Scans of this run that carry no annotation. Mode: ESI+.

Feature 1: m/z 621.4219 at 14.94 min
74.097 ... 100
101.125 ... 4
147.186 ... 11
157.047 ... 5
183.162 ... 48
185.160 ... 16
224.775 ... 5
257.779 ... 5
305.752 ... 5
325.662 ... 5
573.030 ... 6

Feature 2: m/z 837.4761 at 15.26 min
93.050 ... 5
270.986 ... 20
288.997 ... 5
299.195 ... 6
329.026 ... 28
361.148 ... 5
581.239 ... 33
583.251 ... 46
720.779 ... 5
837.476 ... 100

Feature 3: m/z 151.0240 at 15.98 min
63.979 ... 27
109.065 ... 38
134.860 ... 33
151.025 ... 100

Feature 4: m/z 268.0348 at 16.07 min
71.006 ... 16
71.010 ... 12
73.047 ... 100
74.047 ... 27
74.051 ... 17
91.058 ... 84
92.057 ... 18
224.284 ... 8
228.021 ... 10
229.001 ... 24
230.000 ... 36
249.986 ... 11
252.005 ... 9
253.984 ... 49
266.020 ... 38
268.036 ... 34

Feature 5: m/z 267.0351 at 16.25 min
61.011 ... 1
71.007 ... 1
73.047 ... 100
75.027 ... 3
77.042 ... 1
91.058 ... 97
93.037 ... 2
114.073 ... 5
192.983 ... 2
211.026 ... 4
223.028 ... 2
223.739 ... 2
225.042 ... 6
227.022 ... 10
229.001 ... 36
240.946 ... 4
243.015 ... 2
247.013 ... 7
248.989 ... 4
249.997 ... 2
250.969 ... 3
251.004 ... 7
251.975 ... 2
252.983 ... 27
253.198 ... 1
254.961 ... 2
265.019 ... 22
267.035 ... 22

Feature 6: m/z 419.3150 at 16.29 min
57.070 ... 53
71.086 ... 100
85.102 ... 53
149.023 ... 93
218.017 ... 33
303.322 ... 9

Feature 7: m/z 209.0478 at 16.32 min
155.121 ... 16
193.017 ... 22
207.032 ... 32
209.047 ... 100

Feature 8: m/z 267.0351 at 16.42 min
61.011 ... 2
73.047 ... 100
75.026 ... 2
79.022 ... 1
91.058 ... 100
114.074 ... 5
192.982 ... 4
209.012 ... 2
210.990 ... 2
211.027 ... 5
225.042 ... 5
227.022 ... 10
229.001 ... 39
240.946 ... 3
246.737 ... 1
247.012 ... 6
248.989 ... 4
249.997 ... 2
250.971 ... 2
251.004 ... 8
251.978 ... 2
252.012 ... 2
252.983 ... 27
265.020 ... 23
267.035 ... 22

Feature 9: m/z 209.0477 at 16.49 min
133.051 ... 20
187.157 ... 23
192.980 ... 23
194.996 ... 32
209.047 ... 100

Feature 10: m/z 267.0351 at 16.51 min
57.949 ... 1
59.032 ... 2
61.011 ... 1
73.047 ... 100
75.027 ... 3
77.042 ... 1
91.058 ... 90
93.037 ... 1
114.073 ... 4
140.160 ... 1
140.883 ... 1
192.982 ... 3
209.010 ... 1
211.027 ... 7
225.043 ... 5
227.022 ... 10
229.001 ... 36
240.946 ... 3
247.012 ... 5
248.988 ... 4
250.972 ... 2
251.004 ... 7
251.977 ... 2
252.955 ... 1
252.983 ... 23
265.020 ... 20
267.035 ... 20

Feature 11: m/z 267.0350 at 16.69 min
61.011 ... 2
73.047 ... 100
75.027 ... 4
77.042 ... 1
91.058 ... 84
93.037 ... 2
100.864 ... 1
114.074 ... 3
121.846 ... 1
126.008 ... 1
192.983 ... 2
209.014 ... 2
210.990 ... 2
211.027 ... 8
223.026 ... 2
225.042 ... 5
227.022 ... 9
229.001 ... 36
240.947 ... 3
247.013 ... 6
248.990 ... 6
250.974 ... 2
251.002 ... 6
252.983 ... 24
257.236 ... 1
265.020 ... 20
267.035 ... 21

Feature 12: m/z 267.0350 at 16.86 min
59.032 ... 2
61.011 ... 3
73.047 ... 100
75.027 ... 2
77.042 ... 2
91.058 ... 98
114.074 ... 5
192.982 ... 2
209.012 ... 2
210.990 ... 2
211.026 ... 7
223.027 ... 3
225.043 ... 7
227.022 ... 11
229.001 ... 40
240.947 ... 3
247.012 ... 6
248.991 ... 4
250.971 ... 2
251.004 ... 10
251.977 ... 2
252.983 ... 26
265.019 ... 27
267.035 ... 23

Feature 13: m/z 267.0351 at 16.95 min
59.032 ... 2
61.011 ... 4
73.047 ... 100
75.027 ... 3
77.042 ... 1
91.058 ... 88
93.037 ... 2
114.073 ... 4
192.981 ... 2
210.991 ... 2
211.028 ... 5
223.027 ... 2
225.042 ... 6
227.023 ... 10
229.001 ... 33
229.027 ... 2
240.946 ... 3
247.012 ... 5
248.990 ... 5
249.997 ... 2
250.971 ... 2
251.004 ... 8
252.953 ... 2
252.983 ... 27
253.011 ... 2
254.964 ... 1
265.020 ... 22
267.035 ... 25

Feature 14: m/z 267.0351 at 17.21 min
59.032 ... 2
61.011 ... 2
66.888 ... 1
73.047 ... 100
75.026 ... 3
91.058 ... 95
114.073 ... 5
192.982 ... 3
210.990 ... 2
211.027 ... 8
223.027 ... 2
225.042 ... 6
227.022 ... 12
228.976 ... 2
229.001 ... 42
234.972 ... 2
236.990 ... 1
240.946 ... 4
247.012 ... 4
248.989 ... 5
250.969 ... 3
251.004 ... 8
251.978 ... 1
252.983 ... 25
253.956 ... 1
265.019 ... 24
267.035 ... 23

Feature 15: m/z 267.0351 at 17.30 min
59.032 ... 2
61.011 ... 2
73.047 ... 100
75.027 ... 2
91.058 ... 86
114.073 ... 5
128.132 ... 1
192.981 ... 2
209.011 ... 2
210.990 ... 2
211.028 ... 5
223.027 ... 2
225.042 ... 7
227.022 ... 12
229.001 ... 40
240.947 ... 3
247.012 ... 7
248.987 ... 5
250.970 ... 3
251.004 ... 8
252.017 ... 1
252.952 ... 2
252.983 ... 26
254.961 ... 1
265.020 ... 23
267.034 ... 24

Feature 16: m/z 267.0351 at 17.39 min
59.032 ... 2
61.011 ... 2
73.047 ... 100
75.026 ... 3
77.042 ... 1
91.058 ... 88
93.037 ... 1
114.073 ... 5
192.982 ... 3
210.990 ... 2
211.027 ... 6
223.027 ... 2
225.042 ... 6
227.022 ... 12
229.001 ... 35
229.027 ... 2
236.954 ... 1
240.946 ... 3
247.012 ... 5
248.989 ... 5
249.996 ... 1
250.969 ... 1
251.004 ... 8
251.976 ... 2
252.953 ... 2
252.983 ... 27
265.020 ... 22
267.035 ... 23

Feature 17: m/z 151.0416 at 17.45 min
67.055 ... 27
75.044 ... 38
77.023 ... 38
93.054 ... 52
95.086 ... 51
100.936 ... 35
151.041 ... 100

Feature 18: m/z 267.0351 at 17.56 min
59.032 ... 2
61.011 ... 3
73.047 ... 100
75.027 ... 3
91.058 ... 91
93.037 ... 1
114.074 ... 4
192.981 ... 2
210.991 ... 2
211.027 ... 6
223.027 ... 2
225.042 ... 6
227.022 ... 13
229.001 ... 37
229.027 ... 2
240.946 ... 4
247.011 ... 5
248.990 ... 4
250.969 ... 3
251.005 ... 8
251.976 ... 1
252.953 ... 2
252.983 ... 27
253.955 ... 1
254.962 ... 2
265.019 ... 22
267.035 ... 21

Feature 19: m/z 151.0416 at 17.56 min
75.044 ... 69
95.086 ... 80
100.936 ... 55
109.065 ... 48
109.101 ... 60
123.081 ... 53
136.965 ... 57
151.041 ... 100

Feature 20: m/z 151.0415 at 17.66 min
75.027 ... 54
75.044 ... 62
91.058 ... 42
91.869 ... 46
93.054 ... 67
95.086 ... 77
100.936 ... 77
109.064 ... 61
109.101 ... 48
151.041 ... 100

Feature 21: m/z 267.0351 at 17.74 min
59.032 ... 1
61.011 ... 2
73.047 ... 100
75.027 ... 4
77.042 ... 2
91.058 ... 83
114.073 ... 4
192.982 ... 3
209.012 ... 2
210.991 ... 2
211.027 ... 6
223.027 ... 2
225.042 ... 5
227.022 ... 10
229.001 ... 32
229.027 ... 2
234.973 ... 1
240.946 ... 2
247.012 ... 6
248.988 ... 4
250.969 ... 2
251.004 ... 7
251.976 ... 2
252.014 ... 1
252.983 ... 25
254.963 ... 2
265.019 ... 22
267.035 ... 21

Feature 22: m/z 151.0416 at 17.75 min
64.999 ... 41
75.044 ... 57
100.936 ... 74
109.101 ... 62
141.069 ... 54
151.041 ... 100

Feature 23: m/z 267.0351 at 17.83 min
59.032 ... 2
61.011 ... 2
73.047 ... 100
75.027 ... 2
91.058 ... 87
93.037 ... 1
114.074 ... 3
192.981 ... 2
209.012 ... 2
210.991 ... 2
211.027 ... 6
222.002 ... 1
223.027 ... 3
225.043 ... 6
227.022 ... 12
229.001 ... 35
240.947 ... 2
247.013 ... 5
248.989 ... 4
250.976 ... 1
251.003 ... 9
252.016 ... 1
252.953 ... 2
252.983 ... 24
253.956 ... 1
254.961 ... 1
265.019 ... 22
267.035 ... 22

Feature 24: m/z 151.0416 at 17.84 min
79.980 ... 35
81.070 ... 52
82.040 ... 42
95.085 ... 55
100.936 ... 65
123.080 ... 49
151.041 ... 100

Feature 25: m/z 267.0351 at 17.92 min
59.032 ... 2
61.011 ... 2
73.047 ... 100
75.027 ... 3
77.042 ... 2
91.058 ... 93
93.037 ... 2
114.073 ... 5
192.983 ... 2
209.012 ... 2
210.990 ... 2
211.027 ... 6
223.026 ... 2
225.042 ... 7
227.022 ... 12
229.001 ... 38
234.972 ... 1
240.947 ... 3
247.013 ... 5
248.987 ... 5
250.969 ... 3
251.005 ... 8
251.977 ... 2
252.983 ... 27
254.962 ... 2
265.020 ... 23
265.051 ... 1
267.035 ... 21

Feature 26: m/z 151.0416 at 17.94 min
73.047 ... 45
75.044 ... 38
93.055 ... 68
95.086 ... 50
100.936 ... 61
105.070 ... 30
109.066 ... 45
109.102 ... 46
151.042 ... 100

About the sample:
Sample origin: Escherichia coli
MS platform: Q Exactive HF
Preparation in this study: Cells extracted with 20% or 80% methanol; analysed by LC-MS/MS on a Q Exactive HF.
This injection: strain: BW25113; genotype: wild type; extract: 20% methanol
Data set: Non-targeted metabolomics of Escherichia coli and Synechococcus elongatus cell extract WT and deltacutA mutant
Repository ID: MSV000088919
